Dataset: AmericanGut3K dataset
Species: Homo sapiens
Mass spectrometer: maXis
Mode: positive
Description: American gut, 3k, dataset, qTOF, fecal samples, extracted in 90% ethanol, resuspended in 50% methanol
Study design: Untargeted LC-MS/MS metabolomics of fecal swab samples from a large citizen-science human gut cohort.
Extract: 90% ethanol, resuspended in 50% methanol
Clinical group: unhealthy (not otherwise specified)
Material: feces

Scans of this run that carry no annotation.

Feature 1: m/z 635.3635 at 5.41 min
635.3555   100
633.3677   28
579.2740   21
519.2562   21
309.1893   20
133.0864   16
317.2106   16
199.1494   16
228.8460   15
257.1910   15
95.0479   14
631.8527   14
143.0831   14
77.0077   13
121.1037   11
146.0938   11
252.7981   11
123.0823   11
331.2043   11
337.1118   11
627.3771   11
105.0701   11

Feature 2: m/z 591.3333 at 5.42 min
591.3361   100
133.0852   10
393.2285   10
589.3989   8
147.1241   7
210.1160   7
411.2430   7
131.0678   7
165.0382   6
448.2206   6
163.0309   6
167.1039   6
289.2130   6
118.0841   6
161.0802   5
473.2749   5
554.7170   5
569.1210   5
313.2126   5
347.1504   5
589.3605   5
263.1491   5

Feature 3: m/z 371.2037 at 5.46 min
371.2043   100
145.0230   11
269.2719   7
93.0708   7
191.1767   7
185.1319   6
329.1909   6
195.0234   6
335.2059   6
85.0635   5
169.1053   4
177.0076   4
220.2198   4
233.1886   4
91.0573   4
259.0005   4
346.2256   4
337.2693   4
355.2539   4

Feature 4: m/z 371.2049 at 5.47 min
371.2072   100
355.2574   7
133.0781   7
328.2055   5
147.1194   5
295.2051   5
339.0072   5
129.0590   4
251.2043   4
81.0708   4
284.2103   4
246.9170   4
369.1800   4
369.1441   4
83.0824   4
228.0917   4
347.0730   4
161.1283   3
173.1284   3
89.0572   3
301.2838   3
313.9425   3

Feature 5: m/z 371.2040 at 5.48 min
371.2068   100
328.2036   12
213.1682   7
203.1761   4
333.1622   4
169.1228   4
319.2378   4
369.2204   4
323.0989   4
352.2667   4
253.9403   3
346.2079   3
368.2650   3
165.0566   3
329.1908   3
91.0570   3
369.1708   3
360.0180   3

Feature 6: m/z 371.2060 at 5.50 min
371.2055   100
133.0994   11
149.1376   6
129.1032   5
149.0610   5
369.2609   5
328.9962   4
329.2150   4
157.0995   4
369.3389   4
92.0646   4
308.9962   4
171.0120   4
185.0287   4
228.0957   4
346.2083   4
227.0909   3
328.2024   3
172.0011   3
173.0774   3
331.1571   3
347.2084   3

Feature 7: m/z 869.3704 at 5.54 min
869.3679   100
809.3726   23
570.2835   14
749.3141   13
810.3765   11
527.7911   11
123.0851   10
133.0905   10
235.1430   9
320.2572   9
409.0816   9
173.1369   8
243.1239   8
513.2283   8
359.2443   8
237.0750   7
299.1803   7
351.2115   7
865.5017   7
157.0998   7
187.1157   7
198.9749   7

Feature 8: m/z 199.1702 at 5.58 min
199.1711   100
88.0756   4
121.1940   4

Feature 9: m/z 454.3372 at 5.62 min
199.1704   100
437.3099   17
200.1736   15
454.3353   10
438.3195   4
89.0614   4

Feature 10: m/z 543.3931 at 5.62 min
199.1703   100
525.3624   20
200.1737   12
543.3930   10
526.3649   7
89.0606   5
133.0866   4

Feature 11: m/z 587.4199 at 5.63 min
199.1703   100
569.3896   14
587.4191   14
200.1735   12
133.0882   7
570.3922   5
89.0593   5
177.1116   3
584.2830   2

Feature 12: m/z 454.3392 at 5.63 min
199.1706   100
200.1738   16
437.3116   15
454.3361   6
438.3114   4
89.0607   4

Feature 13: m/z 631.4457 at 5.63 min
199.1707   100
631.4458   13
200.1736   12
613.4169   11
133.0874   8
89.0606   6
177.1121   3
614.4199   3

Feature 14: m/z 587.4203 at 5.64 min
199.1704   100
569.3893   20
587.4200   16
200.1734   11
570.3918   7
133.0867   5
89.0605   4
177.1132   3

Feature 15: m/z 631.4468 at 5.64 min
199.1704   100
631.4462   16
200.1738   11
613.4158   9
133.0863   6
89.0603   5
614.4144   4

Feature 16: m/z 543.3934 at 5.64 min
199.1704   100
525.3640   14
200.1746   13
543.3943   6
526.3660   5
133.0862   5
89.0607   3
177.1131   2

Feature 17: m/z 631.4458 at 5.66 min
199.1706   100
631.4435   17
200.1732   13
613.4164   11
133.0861   7
89.0606   6
614.4238   3
331.2500   2

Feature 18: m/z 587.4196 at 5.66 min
199.1706   100
569.3898   15
200.1732   13
587.4194   13
89.0603   5
133.0870   5
570.3970   5
584.2769   2

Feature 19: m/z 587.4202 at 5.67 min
199.1704   100
569.3894   17
200.1732   12
587.4218   11
570.3952   6
89.0609   5
133.0861   5
177.1134   3

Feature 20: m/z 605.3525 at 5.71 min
605.3519   100
199.1689   4
547.3359   4
120.0803   4
548.3513   4
219.0944   3
599.3561   3
89.0619   3
603.3810   3
139.0525   3
129.1027   3
287.1636   3
403.2365   3
531.2469   2
552.7714   2
407.1875   2
184.9823   2
285.0754   2
382.0942   2
602.3846   2
183.1135   2
416.2612   2

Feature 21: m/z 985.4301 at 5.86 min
985.4316   100
983.4428   38
167.0907   18
925.4211   12
143.0873   12
683.3429   12
981.4868   11
538.8480   11
915.8041   10
982.8733   10
982.4178   10
181.1039   10
882.4006   10
983.6071   10
926.4020   9
215.1411   8
423.2724   8
983.6960   8
185.1390   8
532.3708   8
659.3220   8
801.4235   8

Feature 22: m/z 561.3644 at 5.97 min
561.3616   100
133.0890   27
89.0604   22
385.1841   18
559.3765   17
558.3395   12
177.1104   12
559.6905   9
295.6896   8
495.2514   8
513.3335   8
554.3170   8
497.3155   7
116.0687   7
538.3062   7
102.0671   7
146.0929   7
500.9676   7
243.1552   7
201.1642   6
545.3487   6
163.0902   6

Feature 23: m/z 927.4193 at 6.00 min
925.4423   100
927.4208   92
865.4116   33
826.5579   28
867.4048   28
924.4197   24
508.2834   22
745.3691   18
807.3705   16
131.0864   16
869.3904   15
923.5673   14
744.8547   13
807.4154   13
687.3754   13
923.4102   13
268.1838   13
925.5825   13
925.3362   12
199.1549   11
567.2988   11
898.8423   11

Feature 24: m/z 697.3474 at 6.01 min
695.3607   100
697.3450   89
637.3220   25
457.2551   22
517.2788   21
133.0894   17
577.2881   13
638.3290   13
635.3650   12
101.0643   11
227.2007   11
636.3455   11
575.3214   11
199.1252   10
397.2413   10
217.1138   9
694.4567   9
337.2168   9
695.7531   9
121.1037   9
425.8960   9
637.3723   8

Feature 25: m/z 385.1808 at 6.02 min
385.1805   100
240.2723   9
147.1129   8
204.1854   8
343.2002   6
116.0925   6
131.0871   5
119.0892   5
265.9849   5
360.2320   5
360.3318   5
295.1729   4

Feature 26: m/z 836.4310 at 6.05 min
279.2082   100
721.3331   55
836.4354   52
399.2504   50
280.2176   48
781.3693   48
599.3264   44
779.3769   44
171.1188   43
536.8993   43
143.0902   43
339.2323   42
659.3667   40
223.1509   29
479.2842   28
211.1509   24
133.1028   23
738.5062   22
209.1330   21
714.4214   21
480.2719   21
759.3270   21

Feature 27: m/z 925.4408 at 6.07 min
925.4479   100
922.0212   46
922.9993   28
865.4182   25
567.2950   21
425.2764   16
365.2457   16
922.4839   16
825.5593   14
789.9810   14
867.3958   12
321.9491   11
687.3495   11
869.4279   11
690.0410   10
918.2278   10
224.1237   10
158.1165   10
166.0954   10
805.4149   10
109.1086   9
147.1192   9

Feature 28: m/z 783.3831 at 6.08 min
783.3845   100
781.4001   95
661.3581   35
721.3696   23
467.4657   23
780.5154   18
724.3669   17
723.3511   16
481.2888   14
603.3340   12
541.3060   12
129.0730   12
361.2059   11
658.9724   11
201.1619   11
483.2689   10
722.3965   10
779.5137   10
722.3461   10
663.3317   10
541.3336   9
780.3755   9

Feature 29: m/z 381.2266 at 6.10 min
381.2270   100
321.2098   20
341.2199   9
261.1790   7
359.2246   6
379.2391   6
187.0416   5
360.2298   5
171.0128   5
133.1044   5
379.1956   5
263.1577   5
253.1263   4
86.0893   4
91.0531   4
322.2098   4
289.1433   4
365.2572   4
185.0272   4
83.0469   4
275.2082   3
271.2410   2

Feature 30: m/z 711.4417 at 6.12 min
709.3389   100
133.0864   65
709.7829   51
709.4368   43
711.4426   39
89.0606   37
177.1131   36
589.3004   23
703.7748   21
188.1067   20
708.4909   19
705.4283   18
649.3225   17
210.1197   16
407.2087   14
705.7616   14
175.1013   13
704.4307   13
85.1030   13
232.1335   13
529.2795   13
87.0455   12

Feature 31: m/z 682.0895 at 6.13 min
89.0615   100
133.0878   91
682.0895   90
680.1017   53
679.4253   41
680.4287   38
188.1051   31
166.0912   29
87.0448   29
177.1171   27
247.2087   27
678.4324   27
291.2297   26
596.3348   25
165.0949   23
661.4138   23
85.0999   22
451.2324   21
678.9439   20
147.0829   20
676.4102   20
221.1427   18

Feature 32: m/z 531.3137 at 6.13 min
531.3126   100
133.0864   14
102.0654   12
89.0610   12
529.3286   10
121.0652   10
247.2044   9
124.0814   9
177.1113   8
199.1249   8
529.2966   8
221.1424   7
200.1750   7
495.2606   6
377.2464   6
483.8041   6
147.0825   5
185.1286   5
275.1997   5
188.8397   5
232.1360   5
490.8214   5

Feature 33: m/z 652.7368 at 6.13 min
133.0873   100
177.1121   79
247.2103   58
650.7512   52
89.0602   49
166.0919   45
232.1340   44
254.1436   40
291.2309   37
144.0781   35
645.4057   32
221.1400   31
355.2225   29
87.0454   28
287.1515   27
283.1667   23
199.1678   22
647.0508   22
121.0669   21
165.0932   21
415.2526   21
651.0724   20

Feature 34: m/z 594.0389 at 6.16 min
133.0872   100
89.0606   81
177.1131   76
85.1007   37
221.1385   36
155.1001   32
102.0668   28
333.2199   24
588.0229   24
210.1172   24
291.2349   23
247.2052   21
592.0460   20
121.0660   19
407.2073   17
592.3704   16
188.1027   16
131.0722   16
254.1421   16
289.1945   14
199.1248   14
588.6863   13

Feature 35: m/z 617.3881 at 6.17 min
133.0868   100
89.0600   86
540.0064   68
177.1136   64
477.9916   44
558.0142   38
393.9732   34
121.0659   33
351.9609   32
245.9372   31
124.0820   31
331.9576   31
221.1374   29
289.9422   27
246.9224   26
243.9427   24
475.9942   23
102.0692   23
155.1015   21
413.9740   21
210.1182   21
291.2343   20

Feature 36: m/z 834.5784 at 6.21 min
227.2019   100
834.5789   42
228.2048   14
133.0872   12
89.0602   7
832.5508   7
177.1135   5
817.5445   4
833.0500   3
229.2079   3
247.2086   2

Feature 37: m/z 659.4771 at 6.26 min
227.2020   100
228.2054   15
659.4764   14
641.4483   8
133.0865   6
89.0607   5
642.4510   3
177.1134   3

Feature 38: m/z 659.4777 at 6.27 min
227.2020   100
659.4775   23
228.2054   15
641.4480   13
133.0870   6
642.4507   5
89.0603   5
177.1140   3

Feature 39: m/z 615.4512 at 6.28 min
227.2020   100
615.4515   17
597.4200   17
228.2049   15
598.4253   5
89.0607   5
133.0869   5
177.1130   3

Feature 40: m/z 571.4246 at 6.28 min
227.2019   100
228.2051   15
553.3953   13
571.4241   8
133.0872   4
554.4000   4
89.0606   4
177.1129   2

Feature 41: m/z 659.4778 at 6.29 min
227.2020   100
228.2053   15
659.4771   14
641.4484   9
89.0601   6
133.0875   5
642.4495   3
177.1132   3

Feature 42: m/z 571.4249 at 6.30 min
227.2019   100
228.2052   16
553.3961   13
571.4245   8
554.3985   5
133.0867   4
89.0605   4

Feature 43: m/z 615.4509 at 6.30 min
227.2020   100
228.2054   14
615.4515   13
597.4213   11
133.0867   4
89.0600   4
598.4268   4

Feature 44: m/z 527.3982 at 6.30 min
227.2020   100
509.3687   15
228.2054   15
527.3973   5
510.3731   4
133.0872   3
89.0599   3

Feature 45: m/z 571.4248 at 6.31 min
227.2020   100
228.2055   14
553.3945   13
571.4238   8
89.0604   5
554.3971   4
133.0862   4

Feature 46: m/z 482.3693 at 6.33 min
227.2020   100
228.2055   19
465.3427   13
482.3692   8
466.3485   4
133.0878   2

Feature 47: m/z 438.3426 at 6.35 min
227.2018   100
228.2053   16
421.3155   11
438.3458   3

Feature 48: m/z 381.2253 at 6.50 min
381.2273   100
379.2412   21
179.1810   18
345.2399   17
321.2036   15
81.0712   11
95.0878   11
237.2124   6
275.2726   6
318.2246   6
79.0206   5
295.1966   5
299.2273   4
182.1665   4
195.1277   4
322.2101   4
297.2415   3
121.0997   3
357.2248   3
379.1402   3
375.2348   3

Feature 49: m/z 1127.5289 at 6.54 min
1127.5249   100
1125.5471   51
1007.4766   20
1067.5093   17
1005.5056   10
1008.4692   9
1065.5211   9
885.4728   8
1068.5062   7
1009.4833   7
948.4751   7
1123.5968   6
195.1162   6
888.4335   5
329.2324   5
547.8187   5
950.6210   5
1024.9528   5
265.1920   5
545.2014   5
178.8438   5
228.1842   5

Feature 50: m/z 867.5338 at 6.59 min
867.5305   100
863.5327   18
865.5477   16
228.2034   16
133.0892   15
767.5397   11
865.6083   10
225.1695   9
864.5263   9
83.0539   9
865.9816   9
823.4799   8
227.1940   8
865.4648   8
117.0635   7
639.4059   7
381.2032   7
175.0966   7
565.2739   7
733.8267   7
809.4362   7
825.4738   7

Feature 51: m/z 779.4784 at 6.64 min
779.4764   100
227.2021   15
777.4883   9
228.2036   7
775.4865   7
723.3904   6
721.3680   5
733.4664   4
479.2565   4
661.3622   4
133.0888   3
177.1125   3
325.2820   3
604.3547   3
776.4766   3
776.5318   3
285.2188   3
291.2311   3
639.3829   2
99.0822   2
743.7944   2
87.0385   2

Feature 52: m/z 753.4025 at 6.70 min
753.4064   100
749.4655   56
750.4680   45
751.4254   41
693.3840   27
633.3591   21
694.3812   19
751.4943   18
325.2762   18
513.3270   13
573.3420   11
149.1333   10
574.3473   9
133.0842   8
634.3623   8
227.1806   8
311.2740   7
162.1305   7
200.1353   7
571.3535   7
187.1494   6
517.3405   6

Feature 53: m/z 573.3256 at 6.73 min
573.3202   100
255.2355   23
259.2553   13
227.1966   11
570.4501   9
133.0871   9
501.3026   9
135.0961   8
235.1191   7
80.0558   7
128.1642   7
261.1344   6
107.0850   6
88.0520   6
163.1528   6
560.4652   6
124.0799   5
283.2851   5
442.8120   5
571.3318   5
178.1116   5
214.1424   5

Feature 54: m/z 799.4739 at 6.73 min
799.4796   100
133.0873   18
795.5168   18
325.2666   17
89.0617   15
797.5042   15
199.1498   11
713.3629   11
557.3139   10
538.1667   10
795.5650   10
307.2699   10
461.7935   9
795.4155   9
741.3961   9
389.1465   9
207.1100   8
367.2744   8
796.5201   8
797.5659   8
80.0580   8
256.1651   7

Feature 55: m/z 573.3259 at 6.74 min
573.3246   100
255.2336   27
570.4533   12
133.0879   11
89.0617   10
570.3521   8
571.3453   8
119.0894   8
166.0909   7
319.2600   6
564.3564   6
530.8762   6
218.1964   5
502.2968   5
553.4302   5
501.3020   5
163.1461   4
379.2836   4
418.2162   4
566.3755   4
259.2431   4
571.4634   4

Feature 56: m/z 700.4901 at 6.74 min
227.2020   100
700.4909   35
697.3744   22
89.0596   14
177.1163   10
87.0458   10
697.4364   10
639.3445   8
698.3599   8
698.4060   8
308.2730   8
133.0853   7
243.1615   5
425.2949   5
479.2659   4
550.3348   4
186.1452   4
271.2184   4
521.8043   4
80.0560   4
228.2028   4
573.3130   4

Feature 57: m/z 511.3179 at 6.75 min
511.3200   100
255.2323   94
227.1998   60
256.2339   16
337.7523   7
227.1171   7
253.2168   7
327.1995   7
228.2087   6
509.3509   6
80.0540   6
448.2735   6
257.2410   6
87.0501   5
369.3530   5
470.2626   5
89.0597   5
264.1487   5
509.2944   5
219.1234   5
244.1854   5
478.6974   4

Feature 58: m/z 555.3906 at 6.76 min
227.2024   100
228.2079   17
553.3016   10
255.2327   10
133.0899   7
105.0709   4
428.2297   4
183.1733   3
231.2140   3
552.8644   3
509.3747   3
525.2888   2
127.1154   2
327.2221   2
371.2334   2
85.1020   2
192.7758   2
93.0689   2
333.1971   2

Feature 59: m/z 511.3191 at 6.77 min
511.3188   100
227.2024   91
255.2320   82
228.2060   24
256.2313   18
133.0866   17
89.0608   16
177.1107   11
508.8332   10
166.0975   6
188.1039   6
500.8267   6
276.1547   6
509.3476   5
395.2285   5
210.1117   5
508.3073   5
293.2068   4
155.1007   3
209.1888   3
205.1075   3
449.2886   3

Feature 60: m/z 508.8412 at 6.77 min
227.2030   100
255.2330   90
256.2389   16
228.2056   15
507.3033   8
147.1190   7
254.1475   7
447.2698   7
89.0607   7
212.2070   6
144.0797   5
387.2538   5
177.1105   5
395.2284   4
276.1532   4
500.3341   4
257.1584   4
133.0849   4
255.1940   4
291.2004   4
465.3315   3
493.3251   3

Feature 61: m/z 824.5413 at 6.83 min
824.5426   100
255.2322   3
595.3264   3
820.5841   2
256.2341   2
257.2395   1

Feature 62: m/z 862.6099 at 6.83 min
255.2332   100
862.6102   38
256.2370   19
133.0872   14
89.0605   4
177.1122   3
845.5861   3
299.2614   2

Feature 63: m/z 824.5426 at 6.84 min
824.5431   100
255.2328   3
820.5858   2
595.3334   2
256.2367   2
